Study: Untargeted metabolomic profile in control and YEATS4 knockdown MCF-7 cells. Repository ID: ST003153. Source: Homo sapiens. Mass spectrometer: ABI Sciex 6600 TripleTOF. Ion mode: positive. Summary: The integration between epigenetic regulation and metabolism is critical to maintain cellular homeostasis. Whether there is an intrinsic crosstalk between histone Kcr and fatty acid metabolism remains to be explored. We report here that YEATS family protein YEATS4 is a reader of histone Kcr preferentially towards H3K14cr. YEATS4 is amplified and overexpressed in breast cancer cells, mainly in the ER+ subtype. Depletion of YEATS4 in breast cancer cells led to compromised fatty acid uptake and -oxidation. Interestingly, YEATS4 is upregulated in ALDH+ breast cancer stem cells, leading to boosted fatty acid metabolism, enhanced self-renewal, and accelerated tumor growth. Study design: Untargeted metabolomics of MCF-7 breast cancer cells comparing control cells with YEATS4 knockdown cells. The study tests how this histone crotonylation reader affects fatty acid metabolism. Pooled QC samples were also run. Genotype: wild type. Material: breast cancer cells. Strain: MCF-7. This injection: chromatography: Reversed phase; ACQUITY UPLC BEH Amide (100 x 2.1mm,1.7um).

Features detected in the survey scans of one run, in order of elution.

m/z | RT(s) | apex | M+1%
131.122 | 316 | 4.2e4 | 6
114.095 | 316 | 3.7e4 | 6
72.083 | 316 | 1.4e4 | 5
98.978 | 316 | 1.3e4 | -
417.263 | 317 | 4.6e4 | 17
187.115 | 318 | 6.8e4 | -
118.090 | 320 | 1.3e4 | -
170.123 | 320 | 3.8e4 | 8
110.030 | 322 | 2.3e4 | -
86.062 | 323 | 1.8e4 | -
351.083 | 324 | 4.1e4 | 10
203.146 | 324 | 7.2e4 | -
90.058 | 325 | 1.5e5 | -
132.081 | 326 | 3.3e6 | 4
263.155 | 326 | 7.6e4 | 11
170.038 | 326 | 2.2e4 | -
154.063 | 326 | 2.1e4 | -
247.067 | 326 | 7.3e4 | 9
173.027 | 326 | 1.8e4 | -
114.069 | 327 | 3.1e4 | -
396.144 | 329 | 1.4e4 | -
120.069 | 330 | 3.6e5 | 4
74.062 | 330 | 1.7e5 | 3
102.058 | 330 | 1.3e5 | -
247.149 | 330 | 4.4e4 | -
351.082 | 330 | 2.2e4 | 12
229.127 | 330 | 1.8e4 | -
173.097 | 330 | 1.8e4 | -
188.110 | 330 | 8.6e4 | -
171.082 | 330 | 1.6e4 | -
335.108 | 330 | 1.5e4 | 14
305.082 | 331 | 5.3e4 | -
327.064 | 331 | 1.5e4 | -
162.119 | 332 | 1.2e6 | 5
164.036 | 332 | 2.0e5 | 3
268.024 | 332 | 2.3e4 | -
387.087 | 332 | 1.5e4 | -
134.023 | 333 | 3.1e4 | -
352.012 | 333 | 2.8e4 | 9
184.101 | 333 | 9.1e4 | 7
328.049 | 333 | 5.6e4 | 7
125.025 | 333 | 1.4e4 | -
144.989 | 334 | 5.5e4 | -
298.037 | 334 | 3.4e4 | 8
632.979 | 334 | 1.7e4 | 41
269.010 | 335 | 1.6e6 | 4
187.002 | 335 | 7.6e5 | 4
433.022 | 335 | 3.2e5 | 11
515.029 | 335 | 3.0e5 | 12
292.971 | 335 | 2.8e5 | 5
538.991 | 335 | 2.2e5 | 11
456.985 | 335 | 1.9e5 | 9
104.995 | 335 | 1.9e5 | 2
620.998 | 335 | 1.8e5 | 12
374.978 | 335 | 1.5e5 | 7
597.036 | 335 | 1.4e5 | 18
226.997 | 335 | 1.4e5 | 4
703.006 | 335 | 1.3e5 | 15
351.016 | 335 | 1.1e5 | -
679.044 | 335 | 9.1e4 | 22
785.014 | 335 | 8.7e4 | 20
644.960 | 335 | 7.5e4 | 13
726.969 | 335 | 7.2e4 | 16
562.954 | 335 | 6.7e4 | 12
808.976 | 335 | 5.7e4 | 20
867.019 | 335 | 5.7e4 | 23
761.049 | 335 | 5.6e4 | 27
843.057 | 335 | 4.1e4 | 27
949.027 | 335 | 3.8e4 | 25
890.981 | 335 | 3.5e4 | 23
579.993 | 335 | 2.7e4 | 20
972.988 | 335 | 2.5e4 | 24
509.969 | 335 | 2.3e4 | 11
568.014 | 335 | 2.3e4 | 16
550.972 | 335 | 2.1e4 | 13
925.061 | 335 | 2.1e4 | 34
591.976 | 335 | 2.0e4 | 38
685.963 | 335 | 1.8e4 | -
521.950 | 335 | 1.7e4 | 12
673.983 | 335 | 1.7e4 | 43
603.956 | 335 | 1.7e4 | 17
622.977 | 335 | 1.6e4 | 18
1031.032 | 335 | 1.6e4 | 35
714.983 | 335 | 1.5e4 | 45
755.990 | 335 | 1.5e4 | 46
662.003 | 335 | 1.4e4 | 24
1007.070 | 335 | 1.4e4 | 40
660.992 | 335 | 1.4e4 | -
1054.993 | 335 | 1.4e4 | 27
810.954 | 335 | 1.4e4 | 22
728.947 | 335 | 1.3e4 | 19
473.016 | 335 | 1.3e4 | -
767.971 | 335 | 1.3e4 | 21
914.941 | 335 | 1.3e4 | 29
650.023 | 335 | 1.3e4 | -
480.946 | 336 | 5.6e4 | 12
496.978 | 336 | 3.7e4 | 41
578.985 | 336 | 2.8e4 | -
832.938 | 336 | 2.6e4 | 21
750.929 | 336 | 2.1e4 | 24
540.971 | 336 | 1.5e4 | 19
458.962 | 336 | 1.4e4 | -
376.957 | 336 | 1.3e4 | -
398.940 | 336 | 5.0e4 | 8
332.965 | 336 | 4.8e4 | 7
414.971 | 336 | 3.0e4 | 10
335.107 | 336 | 2.3e4 | 13
586.915 | 336 | 2.1e4 | 17
668.922 | 336 | 2.0e4 | 18
504.907 | 336 | 1.3e4 | -
128.958 | 337 | 5.4e5 | 1
250.959 | 337 | 6.3e4 | 4
316.933 | 337 | 4.9e4 | 5
438.934 | 337 | 1.4e4 | -
234.926 | 338 | 3.7e4 | -
274.922 | 338 | 2.0e4 | -
120.007 | 339 | 2.9e4 | -
307.983 | 339 | 1.6e4 | -
265.970 | 339 | 1.4e4 | -
162.119 | 340 | 4.0e5 | 6
122.075 | 341 | 9.9e4 | 6
634.358 | 341 | 2.0e4 | 32
144.053 | 342 | 4.3e4 | 6
265.124 | 342 | 2.4e5 | 11
156.082 | 342 | 1.7e4 | 7
132.081 | 343 | 1.6e4 | 6
83.063 | 344 | 1.3e4 | -
244.139 | 345 | 2.2e4 | 11
170.099 | 346 | 6.6e4 | -
148.047 | 346 | 4.4e4 | -
129.070 | 346 | 3.2e4 | 8
120.070 | 346 | 2.0e4 | 7
74.062 | 346 | 1.4e4 | 4
124.091 | 347 | 3.8e4 | 7
219.142 | 347 | 1.5e4 | -
217.138 | 347 | 1.4e4 | -
191.048 | 349 | 7.3e4 | 5
359.106 | 349 | 4.3e4 | 10
695.224 | 349 | 4.2e4 | 18
229.163 | 349 | 3.8e4 | -
863.282 | 349 | 2.3e4 | 27
130.055 | 349 | 1.7e6 | 5
169.065 | 349 | 1.5e5 | -
151.053 | 349 | 6.6e4 | -
152.037 | 349 | 4.3e4 | 7
101.074 | 349 | 2.0e4 | -
331.105 | 349 | 1.8e4 | -
689.205 | 349 | 1.5e4 | 23
147.081 | 350 | 8.1e5 | 4
84.047 | 350 | 4.8e5 | 3
110.112 | 352 | 4.1e4 | 5
93.084 | 352 | 2.2e4 | 5
92.100 | 352 | 1.4e4 | -
106.053 | 353 | 1.6e4 | 6
745.454 | 353 | 2.0e5 | 36
241.164 | 354 | 1.3e5 | 12
146.123 | 356 | 1.6e6 | -
87.046 | 356 | 1.8e4 | -
385.144 | 358 | 3.0e4 | 15
156.082 | 361 | 3.3e5 | 5
110.075 | 361 | 2.2e5 | 4
178.064 | 361 | 2.3e4 | 8
467.155 | 361 | 1.3e4 | -
349.132 | 362 | 1.0e5 | 13
448.162 | 362 | 2.8e4 | 16
118.089 | 362 | 2.0e4 | 5
160.139 | 363 | 4.9e5 | 7
705.276 | 363 | 2.8e4 | -
537.218 | 363 | 7.1e5 | -
515.234 | 364 | 8.7e5 | 16
794.334 | 364 | 4.6e5 | 22
104.110 | 364 | 2.4e5 | 5
257.333 | 364 | 2.4e4 | -
523.219 | 364 | 2.3e4 | 22
258.121 | 365 | 1.4e7 | 7
1051.449 | 365 | 9.7e4 | 33
772.346 | 365 | 7.3e4 | 27
810.306 | 365 | 3.6e4 | 40
665.774 | 365 | 3.1e4 | 47
277.093 | 365 | 1.8e4 | 21
356.092 | 365 | 1.4e4 | -
534.207 | 365 | 1.4e4 | -
662.765 | 365 | 1.4e4 | 50
262.112 | 365 | 2.2e4 | 25
538.219 | 366 | 1.1e5 | 24
553.190 | 366 | 9.7e4 | 17
284.117 | 366 | 4.1e4 | 10
361.224 | 366 | 1.4e4 | -
280.103 | 366 | 4.7e5 | 7
362.099 | 366 | 7.4e4 | 19
361.100 | 366 | 2.1e4 | -
296.077 | 367 | 1.3e5 | 9
159.081 | 367 | 9.7e4 | -
176.108 | 367 | 4.3e4 | 8
477.190 | 367 | 1.6e4 | -
113.074 | 367 | 1.3e4 | -
734.307 | 367 | 1.3e4 | 32
198.091 | 368 | 3.6e4 | -
226.092 | 368 | 2.3e4 | 10
158.050 | 370 | 1.9e4 | -
216.071 | 371 | 4.3e5 | 5
238.054 | 371 | 1.4e5 | 5
431.138 | 371 | 1.3e5 | 10
198.060 | 371 | 6.8e4 | 6
134.049 | 371 | 3.4e4 | 5
453.119 | 371 | 2.5e4 | 12
195.009 | 371 | 2.1e4 | -
254.027 | 371 | 1.7e4 | -
375.213 | 372 | 2.2e4 | 17
147.081 | 372 | 1.0e5 | -
170.098 | 372 | 2.3e4 | -
156.082 | 373 | 2.7e5 | 6
110.075 | 373 | 1.9e5 | 4
148.066 | 374 | 9.4e5 | 4
130.055 | 374 | 7.6e5 | 5
84.047 | 374 | 4.4e5 | 3
102.058 | 374 | 1.0e5 | 4
786.200 | 374 | 1.7e4 | 33
333.073 | 374 | 1.4e4 | 13
290.146 | 375 | 2.5e4 | -
198.091 | 375 | 1.6e4 | 9
721.392 | 375 | 1.4e4 | 33
645.828 | 376 | 2.8e4 | 64
330.086 | 377 | 2.3e5 | -
346.059 | 377 | 5.5e4 | -
308.104 | 378 | 4.2e6 | 10
179.055 | 378 | 2.3e5 | 7
233.067 | 378 | 5.3e4 | 11
162.027 | 378 | 3.8e4 | -
615.201 | 378 | 2.4e4 | 33
306.087 | 378 | 1.9e4 | -
666.158 | 378 | 1.4e4 | 35
291.075 | 378 | 1.3e4 | 18
134.049 | 378 | 3.3e4 | -
331.089 | 379 | 2.2e4 | -
417.226 | 379 | 1.8e4 | -
365.120 | 381 | 5.5e4 | -
381.095 | 381 | 1.3e4 | 17
302.146 | 382 | 1.4e4 | 24
384.132 | 383 | 1.5e4 | -
242.088 | 383 | 3.9e4 | -
124.090 | 383 | 2.4e4 | 8
361.199 | 384 | 3.0e5 | 12
401.230 | 386 | 4.3e4 | 16
415.160 | 387 | 1.5e4 | -
245.124 | 392 | 4.5e5 | 8
429.171 | 392 | 3.7e4 | 24
389.192 | 392 | 1.5e4 | 13
391.209 | 394 | 2.2e4 | 18
306.088 | 394 | 2.5e4 | 15
331.123 | 395 | 2.1e4 | -
351.111 | 395 | 2.1e4 | -
347.099 | 395 | 1.6e4 | -
177.039 | 395 | 1.5e4 | -
246.165 | 395 | 1.3e4 | -
447.238 | 396 | 2.8e4 | 18
458.254 | 396 | 1.5e4 | 21
960.459 | 397 | 1.6e4 | 39
231.107 | 398 | 8.2e4 | 9
227.122 | 398 | 3.9e4 | -
213.131 | 398 | 2.1e4 | 10
333.189 | 398 | 1.9e4 | 16
262.161 | 399 | 1.3e4 | 11
229.128 | 402 | 2.9e5 | 9
1031.499 | 402 | 2.0e4 | 42
473.141 | 403 | 5.7e4 | 15
231.107 | 403 | 4.9e4 | 10
293.112 | 404 | 3.8e5 | 8
160.066 | 404 | 1.5e4 | -
565.163 | 404 | 1.3e5 | 24
426.066 | 404 | 5.5e4 | 14
430.246 | 404 | 1.4e4 | 30
348.086 | 405 | 1.6e6 | 9
276.129 | 405 | 1.5e4 | 16
363.202 | 406 | 1.4e4 | 20
625.141 | 406 | 4.9e4 | 18
955.194 | 406 | 2.7e4 | 34
608.116 | 407 | 9.4e5 | 16
138.060 | 407 | 2.8e5 | 7
405.026 | 407 | 1.1e5 | 10
168.071 | 407 | 9.1e4 | 10
422.053 | 407 | 5.8e4 | 12
1012.139 | 407 | 5.5e4 | 29
809.048 | 407 | 2.9e4 | 23
204.095 | 408 | 4.1e5 | 8
186.083 | 408 | 2.4e5 | 8
407.183 | 408 | 7.8e4 | 16
630.097 | 408 | 4.8e4 | 19
126.059 | 408 | 3.2e4 | -
96.047 | 408 | 1.9e4 | -
646.063 | 408 | 1.3e4 | 20
144.070 | 408 | 1.0e5 | 7
136.066 | 409 | 5.6e4 | 6
98.987 | 410 | 1.6e4 | -
664.146 | 411 | 2.7e6 | 18
428.054 | 411 | 3.3e4 | 13
232.092 | 411 | 1.6e4 | -
332.576 | 411 | 3.1e5 | 24
123.059 | 411 | 1.9e5 | -
542.092 | 411 | 1.2e5 | 16
524.078 | 411 | 7.2e4 | 17
686.127 | 411 | 3.7e4 | 25
234.096 | 411 | 1.3e4 | 18
336.152 | 412 | 1.4e4 | 23
335.087 | 413 | 2.7e4 | -
405.215 | 414 | 3.2e4 | -
170.098 | 415 | 1.3e4 | -
212.051 | 417 | 4.0e5 | -
325.057 | 417 | 8.0e4 | 11
559.129 | 417 | 3.6e4 | 17
423.096 | 417 | 3.0e4 | -
132.081 | 417 | 1.8e4 | -
114.069 | 417 | 1.8e4 | -
216.021 | 417 | 1.4e4 | -
290.032 | 417 | 1.3e4 | -
305.111 | 418 | 1.7e5 | -
148.066 | 418 | 1.6e5 | -
489.135 | 418 | 1.5e5 | 14
550.151 | 418 | 7.5e4 | 18
327.093 | 418 | 7.3e4 | 12
568.161 | 418 | 6.9e4 | 24
324.073 | 418 | 2.4e4 | -
615.181 | 418 | 1.9e4 | 22
343.067 | 418 | 1.6e4 | -
631.196 | 418 | 1.4e4 | -
405.027 | 419 | 1.1e5 | 8
247.104 | 419 | 6.1e4 | 12
422.053 | 419 | 3.0e4 | -
584.113 | 420 | 2.6e4 | 22
479.265 | 420 | 1.7e4 | 21
490.245 | 421 | 2.4e4 | 22
590.144 | 421 | 1.5e4 | 21
315.093 | 422 | 1.1e5 | 9
322.084 | 422 | 4.3e4 | 8
293.110 | 422 | 3.1e4 | 10
447.086 | 422 | 2.2e4 | 11
156.082 | 425 | 8.7e4 | 5
110.075 | 425 | 6.2e4 | 5
223.084 | 426 | 6.3e4 | 8
356.090 | 426 | 3.2e4 | 11
304.174 | 427 | 2.6e4 | 12
284.064 | 427 | 2.0e4 | 11
444.049 | 429 | 2.0e4 | -
234.096 | 434 | 2.4e4 | 11
170.064 | 434 | 1.8e4 | 7
324.072 | 435 | 2.8e4 | -
277.114 | 435 | 1.5e4 | -
340.094 | 437 | 2.0e4 | 12
364.080 | 439 | 4.4e4 | 11
329.206 | 439 | 2.0e4 | 10
291.141 | 443 | 1.3e5 | 9
351.712 | 443 | 1.9e4 | 31
399.161 | 444 | 4.4e4 | 15
234.096 | 446 | 1.8e4 | 13
247.103 | 447 | 1.4e4 | -
612.153 | 449 | 8.5e4 | 20
550.150 | 449 | 2.2e4 | 22
594.141 | 449 | 1.4e4 | 23
405.027 | 453 | 1.9e5 | 9
598.091 | 453 | 1.3e5 | 21
581.064 | 453 | 7.5e4 | 16
603.048 | 453 | 2.7e4 | 19
422.053 | 453 | 5.8e4 | 13
263.062 | 453 | 2.5e4 | -
764.140 | 453 | 1.8e4 | 26
183.522 | 455 | 1.6e4 | -
322.090 | 456 | 1.7e5 | 12
304.077 | 456 | 4.2e4 | 12
527.145 | 456 | 2.8e4 | -
344.072 | 456 | 2.4e4 | 16
286.067 | 456 | 2.2e4 | 12
276.081 | 456 | 1.5e4 | 17
166.068 | 457 | 1.5e4 | -
125.003 | 458 | 6.2e4 | -
428.053 | 459 | 4.7e4 | 17
367.154 | 460 | 9.5e5 | 11
86.099 | 460 | 3.7e4 | 8
584.154 | 460 | 3.3e4 | 27
206.062 | 461 | 4.3e4 | 8
98.987 | 461 | 1.8e4 | -
550.227 | 461 | 1.6e4 | 26
184.081 | 462 | 5.6e6 | 4
424.118 | 462 | 8.6e4 | 17
369.157 | 462 | 2.3e4 | 11
427.122 | 463 | 4.1e4 | -
654.210 | 466 | 1.3e4 | -
744.113 | 468 | 3.3e4 | 30
464.098 | 469 | 1.8e4 | 20
613.186 | 469 | 1.2e6 | 21
307.096 | 469 | 3.1e5 | 25
308.100 | 469 | 5.2e4 | -
635.167 | 469 | 3.1e4 | 34
484.137 | 469 | 2.6e4 | -
796.259 | 469 | 1.9e4 | 40
203.157 | 471 | 3.2e4 | 12
234.095 | 474 | 4.7e4 | 18
123.059 | 474 | 2.3e4 | -
611.589 | 474 | 3.0e4 | -
611.839 | 474 | 2.0e4 | -
814.781 | 474 | 1.5e4 | 80
